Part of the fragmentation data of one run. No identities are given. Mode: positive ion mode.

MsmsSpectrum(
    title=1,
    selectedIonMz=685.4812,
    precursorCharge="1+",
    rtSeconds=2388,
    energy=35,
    MZ=[573.4502,587.4064,639.6624,423.1699,447.1761,275.0322,637.5559,317.2935,405.1523,415.3746,394.9670,519.7372,335.1322,309.3465],
    abundance=[1.00,0.46,0.15,0.12,0.11,0.11,0.11,0.10,0.10,0.09,0.09,0.09,0.09,0.08]
)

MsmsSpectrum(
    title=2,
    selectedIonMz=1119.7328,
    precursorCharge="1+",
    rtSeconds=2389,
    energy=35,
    MZ=[1091.6354,588.3463,876.6951,1092.4989,1075.6299,1079.2471,1101.5654,546.1825,777.4441,545.1848,499.5959,324.2630,668.3272,1009.5837],
    abundance=[1.00,0.75,0.61,0.53,0.46,0.44,0.37,0.28,0.26,0.20,0.15,0.14,0.14,0.13]
)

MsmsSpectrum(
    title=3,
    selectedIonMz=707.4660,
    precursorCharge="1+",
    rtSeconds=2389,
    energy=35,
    MZ=[595.4915,521.4677,613.6516,689.3439,451.1674,539.6141,577.4049],
    abundance=[1.00,0.05,0.05,0.04,0.03,0.03,0.02]
)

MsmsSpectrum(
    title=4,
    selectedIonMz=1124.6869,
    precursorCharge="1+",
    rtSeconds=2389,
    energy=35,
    MZ=[1066.6464,1065.6844,1106.6429,1105.6454,995.5840,994.6311,1096.6841,1038.7437,1095.5830,1037.7043,863.5040],
    abundance=[1.00,0.86,0.27,0.19,0.07,0.06,0.05,0.03,0.03,0.03,0.02]
)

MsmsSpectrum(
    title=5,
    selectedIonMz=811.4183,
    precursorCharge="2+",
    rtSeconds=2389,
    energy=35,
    MZ=[736.6646,680.5554,679.8473,737.4406,788.1508,1164.5891,666.1161,1165.5978,793.6464,723.1405,1065.4924,722.3577,1222.5995,1221.5659],
    abundance=[1.00,0.38,0.25,0.21,0.16,0.14,0.14,0.13,0.10,0.10,0.07,0.06,0.05,0.05]
)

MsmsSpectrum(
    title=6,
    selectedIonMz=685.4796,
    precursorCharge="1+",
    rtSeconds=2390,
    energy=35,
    MZ=[573.3820,317.2880,356.1892,587.2522,627.5169,656.1157,626.2731,307.0186,598.2975,239.0953,476.2014,605.5368,666.8821,423.0338],
    abundance=[1.00,0.22,0.17,0.12,0.10,0.10,0.09,0.07,0.07,0.07,0.05,0.05,0.05,0.04]
)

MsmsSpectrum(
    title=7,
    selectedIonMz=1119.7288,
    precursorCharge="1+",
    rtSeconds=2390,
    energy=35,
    MZ=[1008.7806,859.9900,1091.6165,765.7560,1101.5604,722.6873,795.3423,654.9672,1087.4556,788.6162,948.7970,976.6917,1023.5896,622.7532],
    abundance=[1.00,0.92,0.74,0.58,0.54,0.45,0.45,0.37,0.32,0.28,0.22,0.22,0.21,0.16]
)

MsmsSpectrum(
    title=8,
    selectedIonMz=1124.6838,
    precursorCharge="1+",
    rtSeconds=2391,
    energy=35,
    MZ=[1066.6539,1065.6655,1106.6406,1105.6239,995.6526,994.5785,1096.7019,1038.6812,863.4760,1037.7898,1095.6119,864.5508],
    abundance=[1.00,0.91,0.26,0.19,0.08,0.06,0.04,0.04,0.03,0.03,0.03,0.02]
)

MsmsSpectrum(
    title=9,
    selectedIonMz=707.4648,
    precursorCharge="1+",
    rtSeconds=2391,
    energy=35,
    MZ=[595.4188,613.5076,577.6627,689.4702,559.5472,451.3242,573.4111,539.5779],
    abundance=[1.00,0.05,0.04,0.03,0.03,0.03,0.02,0.02]
)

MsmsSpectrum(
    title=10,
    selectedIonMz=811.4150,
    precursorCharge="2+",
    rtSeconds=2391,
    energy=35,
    MZ=[736.5858,680.0849,737.5182,722.6724,1164.4934,788.5558,1165.5227,666.1184,787.8271,680.9692,793.2111,1065.5088,1221.6016,801.6437],
    abundance=[1.00,0.47,0.21,0.15,0.15,0.12,0.11,0.10,0.09,0.09,0.09,0.07,0.06,0.06]
)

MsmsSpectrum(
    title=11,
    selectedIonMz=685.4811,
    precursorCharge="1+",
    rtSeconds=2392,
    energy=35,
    MZ=[573.6517,573.0302,639.4461,317.2441,373.2001,587.4523,667.5427,208.0965,485.5439,358.7030,273.1063,429.3344,556.5464,605.6104],
    abundance=[1.00,0.66,0.64,0.62,0.57,0.55,0.49,0.22,0.20,0.19,0.15,0.15,0.15,0.14]
)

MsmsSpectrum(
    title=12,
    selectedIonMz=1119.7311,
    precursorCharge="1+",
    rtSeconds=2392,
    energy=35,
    MZ=[962.6406,1091.5186,912.3804,916.7529,1061.4537,609.1050,923.8292,768.7701,777.0716,1092.7776,994.6273,877.3994,667.4351,701.6804],
    abundance=[1.00,0.88,0.51,0.50,0.48,0.46,0.39,0.33,0.32,0.30,0.24,0.21,0.16,0.15]
)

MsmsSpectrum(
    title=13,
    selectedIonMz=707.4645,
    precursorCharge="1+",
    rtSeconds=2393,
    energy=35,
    MZ=[595.5286,613.6189,609.4377,521.6392,689.3345,425.2090,577.4526],
    abundance=[1.00,0.04,0.03,0.03,0.03,0.02,0.02]
)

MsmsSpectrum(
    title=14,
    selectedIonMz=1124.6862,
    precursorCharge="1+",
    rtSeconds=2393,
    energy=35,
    MZ=[1066.5975,1065.6238,1106.6454,1105.6946,994.5839,995.6471,1037.7522,1096.7267,1038.7155,1095.6294,863.3876,899.5754],
    abundance=[1.00,0.98,0.27,0.23,0.08,0.06,0.04,0.04,0.03,0.03,0.02,0.02]
)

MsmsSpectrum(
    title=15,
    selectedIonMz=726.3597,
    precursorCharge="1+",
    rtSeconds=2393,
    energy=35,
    MZ=[613.4363,469.1847,487.3821,319.1110,514.1189,614.6906,708.4704,530.5190,464.0026,685.5643,662.5033,628.4570,631.5397,431.1754],
    abundance=[1.00,0.72,0.33,0.28,0.20,0.20,0.18,0.18,0.14,0.14,0.14,0.12,0.11,0.11]
)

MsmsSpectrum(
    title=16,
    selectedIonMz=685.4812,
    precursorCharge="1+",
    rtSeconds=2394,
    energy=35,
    MZ=[573.5295,587.4678,666.4182,317.3833,505.2411,281.3458,349.3234,261.1382,637.4260,667.2984,499.5839,627.9557,642.3318,335.3957],
    abundance=[1.00,0.45,0.15,0.15,0.15,0.11,0.11,0.09,0.07,0.07,0.06,0.06,0.05,0.05]
)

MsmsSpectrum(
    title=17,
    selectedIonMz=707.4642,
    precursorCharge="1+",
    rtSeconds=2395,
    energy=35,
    MZ=[595.5378,613.4569,573.3326,689.4590,609.5356,429.1612],
    abundance=[1.00,0.04,0.04,0.04,0.03,0.02]
)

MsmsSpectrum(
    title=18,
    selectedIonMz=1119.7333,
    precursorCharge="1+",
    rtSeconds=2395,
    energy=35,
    MZ=[1091.6931,763.5524,777.5901,890.6090,962.6973,1075.3433,449.2021,833.9601,1087.3689,623.5881,853.8140],
    abundance=[1.00,0.78,0.32,0.30,0.28,0.28,0.24,0.24,0.22,0.16,0.12]
)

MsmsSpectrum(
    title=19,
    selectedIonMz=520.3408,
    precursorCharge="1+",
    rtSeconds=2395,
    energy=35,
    MZ=[502.4251,184.1218,501.8071],
    abundance=[1.00,0.38,0.05]
)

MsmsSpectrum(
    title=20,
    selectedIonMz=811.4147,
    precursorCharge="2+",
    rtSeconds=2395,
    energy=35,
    MZ=[736.6226,680.0540,788.1599,1164.5305,737.5191,666.0752,722.6604,1165.5955,681.0032,1065.4934,1221.5952,793.7427,788.9452,1222.6381],
    abundance=[1.00,0.42,0.15,0.15,0.14,0.12,0.10,0.10,0.08,0.07,0.06,0.06,0.06,0.05]
)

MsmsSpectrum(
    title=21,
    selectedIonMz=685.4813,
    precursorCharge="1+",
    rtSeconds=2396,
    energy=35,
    MZ=[573.4190,667.0046,676.2220,605.4761,649.2056,587.5315,667.8653,317.3170,609.5058,431.1547,473.2468,572.8019,567.2670,391.3141],
    abundance=[1.00,0.37,0.29,0.26,0.26,0.24,0.24,0.21,0.19,0.18,0.17,0.17,0.16,0.16]
)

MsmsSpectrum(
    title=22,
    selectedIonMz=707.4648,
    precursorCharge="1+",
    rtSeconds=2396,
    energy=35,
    MZ=[595.4418,613.4750,521.5655,689.3127,609.4419,469.1494,461.3490],
    abundance=[1.00,0.06,0.05,0.05,0.03,0.02,0.02]
)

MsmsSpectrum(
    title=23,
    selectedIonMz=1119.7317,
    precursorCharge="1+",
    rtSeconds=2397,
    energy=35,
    MZ=[836.9777,818.7917,668.6878,972.6495,1033.5931,470.7228,664.1717,1000.4158,1091.5319,979.6614,763.3132,1043.9717,795.9520,1072.9818],
    abundance=[1.00,0.43,0.36,0.36,0.32,0.28,0.27,0.27,0.24,0.24,0.22,0.20,0.20,0.15]
)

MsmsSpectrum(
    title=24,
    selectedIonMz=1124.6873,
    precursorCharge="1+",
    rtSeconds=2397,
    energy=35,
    MZ=[1066.6421,1065.6482,1106.6815,1105.7456,995.6040,994.6106,1096.7112,1038.7090,1037.6498,1095.6510,863.4969],
    abundance=[1.00,0.85,0.25,0.19,0.06,0.05,0.04,0.04,0.03,0.03,0.02]
)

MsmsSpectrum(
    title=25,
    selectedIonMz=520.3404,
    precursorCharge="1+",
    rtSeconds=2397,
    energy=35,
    MZ=[502.3613,184.1129],
    abundance=[1.00,0.42]
)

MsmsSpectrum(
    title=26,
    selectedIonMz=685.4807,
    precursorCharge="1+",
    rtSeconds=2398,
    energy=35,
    MZ=[573.5367,405.3113,587.5882,473.4876,527.5363,419.0980,261.2957,349.3875,628.8833,466.3516,476.0647,291.8539,649.6655,317.2722],
    abundance=[1.00,0.44,0.28,0.18,0.11,0.10,0.10,0.09,0.09,0.08,0.07,0.07,0.06,0.06]
)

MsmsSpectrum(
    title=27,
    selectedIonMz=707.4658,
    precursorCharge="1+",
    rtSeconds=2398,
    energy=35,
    MZ=[595.4267,613.6608,451.2943,521.6550,689.3735,573.4467,559.6801],
    abundance=[1.00,0.05,0.04,0.03,0.03,0.03,0.02]
)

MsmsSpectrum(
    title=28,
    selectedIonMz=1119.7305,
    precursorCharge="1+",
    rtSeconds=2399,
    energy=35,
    MZ=[1091.6735,1009.8618,777.6240,949.0201,1075.9125,767.4005,709.6265,1092.8281,976.4917,572.5562,782.5659,1008.8538],
    abundance=[1.00,0.84,0.65,0.41,0.37,0.30,0.25,0.23,0.19,0.19,0.16,0.16]
)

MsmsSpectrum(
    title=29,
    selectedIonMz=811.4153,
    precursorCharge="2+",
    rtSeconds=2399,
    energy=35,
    MZ=[736.5729,680.0755,737.4968,788.0806,1164.5171,665.9915,1165.5366,722.9853,1065.5013,680.9352,1221.6061,801.7219,793.1376,722.3107],
    abundance=[1.00,0.52,0.21,0.18,0.17,0.12,0.11,0.10,0.08,0.08,0.06,0.06,0.06,0.06]
)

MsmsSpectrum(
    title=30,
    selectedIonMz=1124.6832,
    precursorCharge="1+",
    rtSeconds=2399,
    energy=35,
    MZ=[1066.6317,1065.6040,1106.6672,1105.7090,994.6072,995.7134,1038.6445,1096.5952,1095.5922,1037.6768],
    abundance=[1.00,0.82,0.24,0.18,0.07,0.07,0.04,0.03,0.02,0.02]
)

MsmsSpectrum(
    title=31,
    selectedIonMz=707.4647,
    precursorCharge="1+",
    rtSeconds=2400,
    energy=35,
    MZ=[595.4213,689.1234,521.4000,613.6030,573.5496,577.3018,499.2008,451.2916],
    abundance=[1.00,0.05,0.05,0.04,0.03,0.03,0.03,0.02]
)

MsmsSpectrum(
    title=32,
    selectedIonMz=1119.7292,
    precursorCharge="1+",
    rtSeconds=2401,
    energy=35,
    MZ=[1087.6381,994.4177,962.6689,895.6006,1063.9298,1091.5004,588.2788,547.0948,910.4619,624.6422,834.4077,785.5668,780.7939,1021.2285],
    abundance=[1.00,0.49,0.42,0.36,0.33,0.23,0.23,0.23,0.20,0.19,0.18,0.17,0.15,0.15]
)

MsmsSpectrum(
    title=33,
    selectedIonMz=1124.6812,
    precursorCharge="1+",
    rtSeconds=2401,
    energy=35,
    MZ=[1065.6729,1066.6284,1105.6736,1106.6454,994.5300,995.5732,1038.6946,1095.6658,863.5714,1037.6615,1096.7634],
    abundance=[1.00,0.87,0.23,0.22,0.08,0.06,0.04,0.03,0.03,0.02,0.02]
)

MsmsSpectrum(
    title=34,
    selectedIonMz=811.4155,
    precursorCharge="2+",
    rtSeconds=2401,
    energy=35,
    MZ=[736.6233,680.0566,737.4260,788.1027,1164.5388,722.6766,1165.6035,666.0629,801.8444,680.9197,793.5361,1065.5012,1221.5272,789.0045],
    abundance=[1.00,0.44,0.18,0.17,0.15,0.12,0.11,0.10,0.07,0.07,0.06,0.06,0.06,0.05]
)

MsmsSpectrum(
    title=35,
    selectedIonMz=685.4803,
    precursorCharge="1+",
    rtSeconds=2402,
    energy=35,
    MZ=[573.3493,587.4440,317.2196,642.9209,433.0970,373.2039,544.1460,405.1274,573.9503,667.2335,305.3497,523.9177,448.3651,346.9751],
    abundance=[1.00,0.72,0.51,0.38,0.25,0.22,0.19,0.17,0.16,0.14,0.12,0.10,0.10,0.09]
)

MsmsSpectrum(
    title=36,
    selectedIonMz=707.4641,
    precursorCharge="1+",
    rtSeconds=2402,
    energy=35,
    MZ=[595.5695,594.9261,613.6007,447.2302,521.6000,573.5406,609.4058,577.7374],
    abundance=[1.00,0.08,0.05,0.05,0.03,0.03,0.03,0.02]
)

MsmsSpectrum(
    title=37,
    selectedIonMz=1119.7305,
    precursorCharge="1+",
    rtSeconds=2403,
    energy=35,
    MZ=[777.5085,990.6083,1092.1714,839.2900,315.2622,1101.6489,877.6273,804.0534,977.6381,976.3812,958.4067,800.5267],
    abundance=[1.00,0.73,0.67,0.58,0.43,0.38,0.31,0.22,0.22,0.19,0.17,0.12]
)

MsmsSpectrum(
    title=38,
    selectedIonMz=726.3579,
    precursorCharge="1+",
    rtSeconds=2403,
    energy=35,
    MZ=[613.5544,469.3162,614.6506,319.3578,413.2985,708.6723,631.7820,612.9449,627.3247,463.1335,546.4571,333.3322,596.1649,470.3279],
    abundance=[1.00,0.50,0.38,0.31,0.23,0.16,0.16,0.13,0.12,0.12,0.11,0.11,0.11,0.11]
)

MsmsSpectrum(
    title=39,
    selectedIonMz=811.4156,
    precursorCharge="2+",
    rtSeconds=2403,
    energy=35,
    MZ=[736.6143,680.5099,679.7738,788.1461,1164.5447,737.4965,666.1489,722.5925,1165.5505,1065.5171,1221.5676,793.5301,727.7733,788.9965],
    abundance=[1.00,0.29,0.19,0.17,0.15,0.13,0.12,0.12,0.11,0.08,0.06,0.06,0.05,0.05]
)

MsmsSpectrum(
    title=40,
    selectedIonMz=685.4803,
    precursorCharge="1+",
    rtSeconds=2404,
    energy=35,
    MZ=[573.3512,587.4742,477.3160,335.2294,667.3906,573.9651,421.2009,605.6514,571.7737,625.2896,422.9732,425.3636,405.2433,223.1241],
    abundance=[1.00,0.26,0.12,0.11,0.10,0.10,0.08,0.07,0.07,0.06,0.06,0.05,0.05,0.05]
)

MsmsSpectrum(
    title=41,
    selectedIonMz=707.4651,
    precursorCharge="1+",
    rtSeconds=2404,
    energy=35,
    MZ=[595.4728,577.3271,451.3627,447.0839,609.4142,613.2599,539.5331,531.8456,429.2212,675.3145,521.3876,449.2921],
    abundance=[1.00,0.05,0.04,0.02,0.02,0.02,0.02,0.02,0.02,0.02,0.02,0.02]
)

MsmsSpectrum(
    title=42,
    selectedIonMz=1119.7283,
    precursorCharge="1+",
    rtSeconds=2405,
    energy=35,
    MZ=[1091.7097,816.5601,1101.8475,749.6496,526.1689,1008.4979,942.3585,655.3485,811.2581,795.2844,1006.6584,707.0557,1007.5283,910.6227],
    abundance=[1.00,0.58,0.41,0.40,0.36,0.34,0.27,0.25,0.20,0.17,0.17,0.17,0.14,0.14]
)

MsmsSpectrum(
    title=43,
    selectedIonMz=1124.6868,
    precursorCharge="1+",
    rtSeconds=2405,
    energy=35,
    MZ=[1065.6759,1066.6487,1105.6899,1106.6398,994.5553,995.5830,1038.6370,1096.7485,1095.5664,1037.6792,863.5776],
    abundance=[1.00,0.94,0.24,0.22,0.08,0.06,0.04,0.04,0.03,0.03,0.03]
)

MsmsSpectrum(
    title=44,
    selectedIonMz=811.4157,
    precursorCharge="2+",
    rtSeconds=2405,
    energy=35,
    MZ=[736.6127,680.1234,737.4227,1164.5806,722.6689,1165.5649,788.6569,666.1778,787.9979,793.5043,680.9323,1221.5426,1065.4172,1222.5959],
    abundance=[1.00,0.45,0.22,0.13,0.13,0.11,0.11,0.10,0.10,0.10,0.08,0.06,0.06,0.05]
)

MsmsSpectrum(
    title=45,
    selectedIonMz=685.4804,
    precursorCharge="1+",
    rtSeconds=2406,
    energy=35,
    MZ=[573.5825,667.4093,625.7752,317.2451,336.3425,445.0142,391.3413,568.1202,405.1249,423.1765,544.6338,665.2363,275.2927,622.4081],
    abundance=[1.00,0.33,0.19,0.14,0.13,0.11,0.09,0.09,0.08,0.07,0.06,0.06,0.06,0.06]
)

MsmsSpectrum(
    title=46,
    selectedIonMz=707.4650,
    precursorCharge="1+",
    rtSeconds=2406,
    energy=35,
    MZ=[595.4265,613.6043,609.1529,573.5679,539.6245,675.5523,409.4355,447.1830,689.1768,521.4634,301.2119],
    abundance=[1.00,0.08,0.05,0.04,0.04,0.04,0.03,0.03,0.03,0.03,0.03]
)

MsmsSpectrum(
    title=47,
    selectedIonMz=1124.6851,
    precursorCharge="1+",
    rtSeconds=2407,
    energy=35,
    MZ=[1065.7156,1066.6198,1105.6666,1106.6635,994.6067,995.6549,1037.6483,1096.6357,1038.6326,1095.6536,863.5659],
    abundance=[1.00,0.75,0.24,0.19,0.07,0.06,0.04,0.03,0.03,0.03,0.02]
)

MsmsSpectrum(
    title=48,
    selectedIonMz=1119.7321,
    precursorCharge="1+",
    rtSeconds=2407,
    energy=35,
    MZ=[834.2736,962.6514,795.6547,1073.6716,882.6055,1089.9531,1061.8298,347.3799,1032.5912,1015.9246,1072.7247,920.8126],
    abundance=[1.00,0.99,0.66,0.59,0.39,0.39,0.34,0.33,0.33,0.24,0.19,0.15]
)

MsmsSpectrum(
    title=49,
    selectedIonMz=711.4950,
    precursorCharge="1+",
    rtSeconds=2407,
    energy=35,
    MZ=[599.5773,613.3719,693.1431,581.2716,637.9689,543.7106,507.5423],
    abundance=[1.00,0.06,0.06,0.04,0.03,0.03,0.02]
)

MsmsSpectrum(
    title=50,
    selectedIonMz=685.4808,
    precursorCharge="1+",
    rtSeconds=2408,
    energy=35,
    MZ=[573.4629,587.4184,667.4431,423.1880,317.2481,652.7805,349.2324,625.4046,481.5818,274.9501,464.9719,440.4186,669.6115,335.2336],
    abundance=[1.00,0.45,0.36,0.26,0.26,0.21,0.20,0.18,0.17,0.16,0.15,0.14,0.14,0.12]
)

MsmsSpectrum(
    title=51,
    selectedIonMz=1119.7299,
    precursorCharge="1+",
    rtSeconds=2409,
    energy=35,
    MZ=[1031.9424,1008.4763,862.6937,1091.5027,846.6294,1092.6138,896.5255,920.6863,505.4286,650.1865,957.3344,990.5642,777.3324,687.3019],
    abundance=[1.00,0.87,0.80,0.74,0.70,0.70,0.55,0.52,0.51,0.41,0.38,0.32,0.28,0.28]
)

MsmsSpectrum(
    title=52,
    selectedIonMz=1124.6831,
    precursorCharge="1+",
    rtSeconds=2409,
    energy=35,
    MZ=[1065.7319,1066.6912,1106.6606,1105.6825,995.6309,994.5935,1038.6688,1037.6500,1096.7427,1095.5940,863.4591,1062.7920,898.5194,864.6150],
    abundance=[1.00,0.98,0.25,0.24,0.08,0.07,0.04,0.04,0.04,0.04,0.03,0.02,0.02,0.02]
)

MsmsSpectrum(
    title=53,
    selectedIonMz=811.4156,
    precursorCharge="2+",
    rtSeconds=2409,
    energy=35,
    MZ=[736.9802,680.1079,736.2906,722.7025,788.3726,1164.5597,681.0217,1165.5181,666.4921,793.2668,1222.6222,1065.5277,665.8539,1166.5664],
    abundance=[1.00,0.63,0.42,0.19,0.18,0.16,0.15,0.15,0.11,0.10,0.09,0.08,0.07,0.07]
)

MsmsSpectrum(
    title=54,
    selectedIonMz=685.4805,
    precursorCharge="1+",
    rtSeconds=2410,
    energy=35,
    MZ=[317.1570,573.5485,587.2861,667.2838,429.3265,666.4322,668.4245,505.8365,572.9482,485.4001,627.5405,405.2313,658.5785,440.4122],
    abundance=[1.00,0.87,0.43,0.34,0.18,0.18,0.16,0.13,0.12,0.12,0.10,0.10,0.09,0.09]
)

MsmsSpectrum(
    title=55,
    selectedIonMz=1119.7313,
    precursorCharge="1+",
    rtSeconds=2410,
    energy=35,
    MZ=[555.4015,1092.9341,1102.8811,777.2943,990.6458,1005.1804,1101.6270,879.6703,1076.0321,845.4734,791.6151,941.2252,957.5674,524.4879],
    abundance=[1.00,0.91,0.67,0.54,0.53,0.44,0.42,0.38,0.32,0.26,0.25,0.23,0.15,0.13]
)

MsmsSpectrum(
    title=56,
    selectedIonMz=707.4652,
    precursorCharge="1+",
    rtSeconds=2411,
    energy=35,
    MZ=[595.4665,613.6158,451.3336,689.4337,429.1040,469.3209],
    abundance=[1.00,0.11,0.05,0.04,0.04,0.03]
)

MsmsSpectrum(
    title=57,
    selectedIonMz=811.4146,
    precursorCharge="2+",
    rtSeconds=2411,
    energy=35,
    MZ=[737.0258,680.5169,736.3597,679.8050,788.4826,1165.5509,1164.5571,666.0298,722.7808,787.8218,793.3102,1065.4843,1222.5399,1066.4768],
    abundance=[1.00,0.52,0.48,0.27,0.20,0.16,0.15,0.14,0.14,0.09,0.09,0.08,0.07,0.06]
)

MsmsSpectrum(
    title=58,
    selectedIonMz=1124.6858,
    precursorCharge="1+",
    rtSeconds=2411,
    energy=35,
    MZ=[1065.6715,1066.6206,1105.6854,1106.6487,994.5461,995.6750,1038.6324,1037.6349,1096.6969,1095.6055,863.5675],
    abundance=[1.00,0.84,0.23,0.23,0.08,0.06,0.04,0.03,0.03,0.03,0.02]
)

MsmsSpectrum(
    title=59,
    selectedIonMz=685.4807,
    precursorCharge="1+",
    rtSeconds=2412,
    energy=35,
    MZ=[573.3292,317.2843,473.3538,605.7000,484.9150,379.4617,349.3916,405.2050,667.8694,587.4087,666.4340,653.4471,387.0172,524.4191],
    abundance=[1.00,0.44,0.16,0.13,0.12,0.11,0.10,0.09,0.07,0.06,0.06,0.06,0.05,0.05]
)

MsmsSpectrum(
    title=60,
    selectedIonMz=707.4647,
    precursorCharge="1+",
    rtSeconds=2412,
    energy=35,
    MZ=[595.5021,521.6253,573.3647,539.5638,469.1971,613.4870,671.5664],
    abundance=[1.00,0.05,0.05,0.03,0.03,0.02,0.02]
)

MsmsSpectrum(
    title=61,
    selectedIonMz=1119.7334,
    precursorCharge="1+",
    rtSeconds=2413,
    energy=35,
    MZ=[668.5209,895.3160,882.5726,687.1427,843.6306,956.4733,939.2919,1004.3589,1101.7460,863.5287,795.9778,763.7878],
    abundance=[1.00,0.65,0.57,0.51,0.40,0.32,0.31,0.27,0.26,0.22,0.20,0.16]
)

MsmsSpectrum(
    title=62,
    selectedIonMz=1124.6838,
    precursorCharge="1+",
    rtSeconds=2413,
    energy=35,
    MZ=[1065.6882,1066.6226,1106.6746,1105.6804,994.5837,995.6519,1095.6511,1096.7036,1037.6653,863.5023,1038.6653,864.4888],
    abundance=[1.00,0.91,0.26,0.22,0.08,0.06,0.04,0.03,0.03,0.03,0.03,0.02]
)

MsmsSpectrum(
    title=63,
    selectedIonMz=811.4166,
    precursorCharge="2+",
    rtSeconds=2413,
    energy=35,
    MZ=[736.6012,680.1215,737.4734,1164.6230,1165.6295,787.9307,722.6735,666.1019,681.0132,788.6620,1065.5537,1221.6064,801.7491,727.7466],
    abundance=[1.00,0.49,0.20,0.15,0.13,0.13,0.12,0.11,0.11,0.10,0.07,0.07,0.06,0.04]
)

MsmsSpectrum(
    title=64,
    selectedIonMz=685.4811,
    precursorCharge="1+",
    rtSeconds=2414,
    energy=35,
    MZ=[573.2419,587.5197,317.3608,330.1824,641.4030,299.3395,525.4339,667.1998,523.5052,611.3198,657.2477,605.7661,475.4103,625.4844],
    abundance=[1.00,0.37,0.21,0.14,0.12,0.11,0.09,0.07,0.06,0.06,0.05,0.04,0.04,0.04]
)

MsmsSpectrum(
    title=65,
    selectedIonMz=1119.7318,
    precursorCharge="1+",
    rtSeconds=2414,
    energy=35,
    MZ=[1062.2130,1091.8286,994.6796,962.3297,1005.5498,1006.8444,445.0139,1075.5933,796.9065,1009.5162,779.7845,863.2369],
    abundance=[1.00,0.96,0.87,0.81,0.47,0.46,0.38,0.26,0.26,0.25,0.20,0.19]
)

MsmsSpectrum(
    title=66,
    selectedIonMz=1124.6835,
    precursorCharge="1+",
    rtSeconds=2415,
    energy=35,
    MZ=[1066.6095,1065.6421,1106.6956,1105.6616,995.6526,1096.7318,994.5735,1038.7014,1037.6206,1095.5930],
    abundance=[1.00,0.71,0.26,0.15,0.05,0.05,0.04,0.03,0.02,0.02]
)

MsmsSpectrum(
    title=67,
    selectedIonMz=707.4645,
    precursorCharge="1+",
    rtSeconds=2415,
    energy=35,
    MZ=[595.5993,613.6666,609.3030,521.4684,689.3071,573.5993,451.2238,301.2035],
    abundance=[1.00,0.07,0.04,0.04,0.04,0.03,0.03,0.02]
)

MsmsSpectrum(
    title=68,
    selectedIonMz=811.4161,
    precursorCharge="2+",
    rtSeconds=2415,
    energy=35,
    MZ=[736.6310,680.1620,737.5196,1165.6561,788.5585,722.7343,680.9681,1164.5598,666.1368,793.2753,1066.4430,1222.5203,1065.5530,802.0080],
    abundance=[1.00,0.57,0.35,0.18,0.15,0.13,0.12,0.12,0.08,0.07,0.07,0.07,0.07,0.06]
)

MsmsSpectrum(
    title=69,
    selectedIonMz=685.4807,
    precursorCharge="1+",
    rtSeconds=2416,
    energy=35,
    MZ=[573.5428,405.1386,587.2867,431.4141,373.1362,605.4269,475.3193,499.7096,429.1971,670.1957,517.7571,625.2047,426.4361,365.1273],
    abundance=[1.00,0.52,0.24,0.20,0.15,0.15,0.12,0.12,0.12,0.11,0.10,0.09,0.09,0.08]
)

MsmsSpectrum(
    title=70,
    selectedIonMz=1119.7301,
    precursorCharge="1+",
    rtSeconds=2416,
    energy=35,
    MZ=[828.2318,1091.5045,1061.2996,763.5115,1076.8342,1013.6438,1101.4359,959.3876,962.4277,476.1334,1092.5461,823.5254,665.3677],
    abundance=[1.00,0.97,0.94,0.62,0.61,0.57,0.50,0.40,0.33,0.28,0.24,0.21,0.15]
)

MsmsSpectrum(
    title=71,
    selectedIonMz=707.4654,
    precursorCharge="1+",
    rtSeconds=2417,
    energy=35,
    MZ=[595.4626,451.1573,613.5896,689.2853,573.4565,577.4161,469.3035,521.5604,609.4338],
    abundance=[1.00,0.04,0.04,0.03,0.03,0.03,0.02,0.02,0.02]
)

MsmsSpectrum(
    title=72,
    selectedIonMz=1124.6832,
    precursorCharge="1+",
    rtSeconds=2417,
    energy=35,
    MZ=[1066.6654,1065.7339,1106.7020,1105.6709,995.5465,994.5942,1096.7061,1038.6482],
    abundance=[1.00,0.44,0.24,0.09,0.07,0.05,0.03,0.03]
)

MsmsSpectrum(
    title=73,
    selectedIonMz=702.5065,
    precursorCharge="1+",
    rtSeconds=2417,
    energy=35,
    MZ=[685.4068,394.0413,666.9047,604.3065,540.0532,683.7737,292.2436,538.9973,446.3730,652.4374,591.6857,382.2922,673.9990,529.0601],
    abundance=[1.00,0.70,0.67,0.59,0.41,0.40,0.40,0.34,0.32,0.18,0.17,0.13,0.13,0.12]
)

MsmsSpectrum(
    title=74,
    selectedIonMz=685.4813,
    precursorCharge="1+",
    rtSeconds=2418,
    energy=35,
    MZ=[573.3871,405.2460,535.9835,667.2812,473.0835,518.4454,317.2775,413.2249,425.3067,605.5204,668.6062,657.3806,587.1634,529.5834],
    abundance=[1.00,0.65,0.37,0.29,0.27,0.26,0.22,0.21,0.18,0.16,0.16,0.15,0.13,0.10]
)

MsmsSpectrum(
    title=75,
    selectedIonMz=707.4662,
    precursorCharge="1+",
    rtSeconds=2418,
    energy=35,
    MZ=[595.4445,613.6465,447.2426,689.3409,469.3987,521.4338,588.3612,451.2357,573.5967,499.1812,536.6121,385.1645],
    abundance=[1.00,0.07,0.04,0.04,0.03,0.03,0.03,0.02,0.02,0.02,0.02,0.02]
)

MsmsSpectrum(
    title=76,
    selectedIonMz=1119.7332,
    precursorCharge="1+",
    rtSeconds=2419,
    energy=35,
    MZ=[1091.8114,995.5923,877.2570,491.2725,1047.6265,698.1289,1076.1107,877.8854,529.0926,753.0696,919.3053,1101.4945,776.9957,1023.0461],
    abundance=[1.00,0.38,0.37,0.30,0.27,0.25,0.22,0.22,0.14,0.14,0.11,0.11,0.09,0.06]
)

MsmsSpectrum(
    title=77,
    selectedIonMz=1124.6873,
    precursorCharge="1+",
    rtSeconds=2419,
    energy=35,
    MZ=[1065.6919,1066.6404,1106.6014,1105.6409,994.5950,995.5990,1037.6121,1096.5875,1038.6348,1095.6421,898.5446],
    abundance=[1.00,0.89,0.23,0.21,0.08,0.06,0.03,0.03,0.03,0.03,0.02]
)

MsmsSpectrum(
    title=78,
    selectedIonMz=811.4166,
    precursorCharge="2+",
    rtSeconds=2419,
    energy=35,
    MZ=[736.6066,679.8696,680.5123,737.5557,1164.5498,788.5651,722.6559,666.1154,1165.5474,801.7828,787.8713,793.1479,1065.4329,1066.4993],
    abundance=[1.00,0.28,0.26,0.19,0.17,0.13,0.12,0.11,0.10,0.09,0.08,0.06,0.06,0.06]
)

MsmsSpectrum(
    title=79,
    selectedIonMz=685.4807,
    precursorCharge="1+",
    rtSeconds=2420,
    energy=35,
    MZ=[573.5015,317.2593,587.3015,261.2110,293.6913,275.3174,445.8508,606.6411,655.4657,254.0453,611.5921,667.2518,348.9598,622.0675],
    abundance=[1.00,0.23,0.20,0.10,0.09,0.09,0.06,0.06,0.05,0.05,0.05,0.05,0.04,0.04]
)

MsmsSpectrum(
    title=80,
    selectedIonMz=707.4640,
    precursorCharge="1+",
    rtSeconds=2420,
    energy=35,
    MZ=[595.4269,577.4966,521.5748,573.4935,469.4156,503.6028,447.3701],
    abundance=[1.00,0.05,0.05,0.04,0.02,0.02,0.02]
)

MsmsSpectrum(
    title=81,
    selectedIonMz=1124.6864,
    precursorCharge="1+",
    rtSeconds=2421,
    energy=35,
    MZ=[1065.6588,1066.6206,1106.6536,1105.6989,994.5494,995.6685,1095.6685,1037.6218,1038.7371,1096.6523,863.5525],
    abundance=[1.00,0.93,0.23,0.21,0.07,0.07,0.04,0.03,0.03,0.03,0.02]
)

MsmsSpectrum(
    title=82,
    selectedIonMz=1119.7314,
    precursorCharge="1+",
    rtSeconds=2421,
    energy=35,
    MZ=[1091.6379,561.3397,479.5790,654.6207,774.1067,988.8787,928.2141,777.6622,683.4728,577.1873,935.5634,877.3284,712.1096,1008.7725],
    abundance=[1.00,0.68,0.64,0.43,0.41,0.40,0.39,0.32,0.29,0.24,0.24,0.24,0.21,0.18]
)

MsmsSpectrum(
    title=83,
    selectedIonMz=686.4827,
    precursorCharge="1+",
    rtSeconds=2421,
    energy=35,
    MZ=[588.4437,574.4694,668.4678,477.1691,348.3862,554.7271,561.4728,327.3017,260.9905,448.3100,606.0694,667.4014,423.1275,545.1447],
    abundance=[1.00,0.94,0.79,0.65,0.58,0.50,0.36,0.34,0.31,0.25,0.24,0.20,0.19,0.18]
)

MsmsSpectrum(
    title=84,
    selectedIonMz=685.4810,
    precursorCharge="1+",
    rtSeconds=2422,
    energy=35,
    MZ=[667.1734,573.6238,515.3711,428.6744,653.4554,413.9175,576.4153,251.1037,423.2584,587.2727,237.1111,294.0944,373.1643,399.0881],
    abundance=[1.00,0.84,0.50,0.47,0.36,0.29,0.22,0.21,0.19,0.18,0.16,0.16,0.14,0.14]
)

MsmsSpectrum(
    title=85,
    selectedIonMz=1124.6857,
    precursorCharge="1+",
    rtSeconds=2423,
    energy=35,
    MZ=[1066.6494,1065.6097,1105.7656,1106.7148,994.5796,995.7131,1038.7227,1096.7191,1037.6765,1095.6870,1067.6130],
    abundance=[1.00,0.85,0.24,0.24,0.08,0.06,0.04,0.04,0.03,0.03,0.03]
)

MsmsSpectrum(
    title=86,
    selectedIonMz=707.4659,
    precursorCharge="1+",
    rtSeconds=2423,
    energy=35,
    MZ=[595.5011,613.6865,521.4440,469.1964,627.3340,545.3466,433.2767,471.6631,577.5050,609.3196],
    abundance=[1.00,0.11,0.10,0.05,0.04,0.03,0.03,0.03,0.03,0.02]
)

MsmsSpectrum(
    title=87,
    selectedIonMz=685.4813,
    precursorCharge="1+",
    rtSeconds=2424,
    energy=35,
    MZ=[573.5170,593.1830,587.4774,317.1058,485.0871,348.0269,657.5745,373.0950,293.2452,627.5563,430.2071,605.8311,421.2279,591.2696],
    abundance=[1.00,0.53,0.38,0.32,0.24,0.22,0.19,0.17,0.17,0.16,0.13,0.11,0.11,0.09]
)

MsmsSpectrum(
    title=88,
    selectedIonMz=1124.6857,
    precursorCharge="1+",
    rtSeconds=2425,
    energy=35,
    MZ=[1065.7065,1066.6421,1105.6642,1106.6600,994.5751,995.6372,1038.6042,1096.6484,1037.6814,1095.6565,863.5171,864.5916],
    abundance=[1.00,0.82,0.24,0.21,0.07,0.07,0.04,0.04,0.04,0.03,0.02,0.02]
)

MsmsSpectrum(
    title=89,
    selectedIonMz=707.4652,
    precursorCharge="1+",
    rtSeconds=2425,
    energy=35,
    MZ=[595.5681,587.5721,613.5272,451.2409,419.0637,469.2853,573.4093,507.5897,567.3168,577.7440,539.3257,439.2422,463.1406,429.1589],
    abundance=[1.00,0.06,0.05,0.05,0.04,0.04,0.04,0.03,0.03,0.03,0.03,0.03,0.03,0.03]
)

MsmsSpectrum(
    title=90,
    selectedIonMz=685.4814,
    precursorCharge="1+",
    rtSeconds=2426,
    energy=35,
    MZ=[573.4581,485.2927,626.4786,477.7681,473.5484,317.2820,474.2345,384.9493,644.0990,405.0408,552.7187,576.2755,425.2670,537.5547],
    abundance=[1.00,0.68,0.62,0.56,0.52,0.49,0.46,0.42,0.42,0.41,0.39,0.36,0.35,0.32]
)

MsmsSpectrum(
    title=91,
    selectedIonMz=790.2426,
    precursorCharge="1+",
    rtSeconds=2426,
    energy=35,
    MZ=[375.8942,308.0121,553.6191,266.1174,771.4199,681.3199],
    abundance=[1.00,0.30,0.08,0.05,0.03,0.02]
)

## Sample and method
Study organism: Brassica oleracea var. capitata
MS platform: LTQ-FT (Thermo Fisher Scientific)
Run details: organism: Brassica oleracea var. capitata; tissue: leaf; cultivar: Hatukoi
Data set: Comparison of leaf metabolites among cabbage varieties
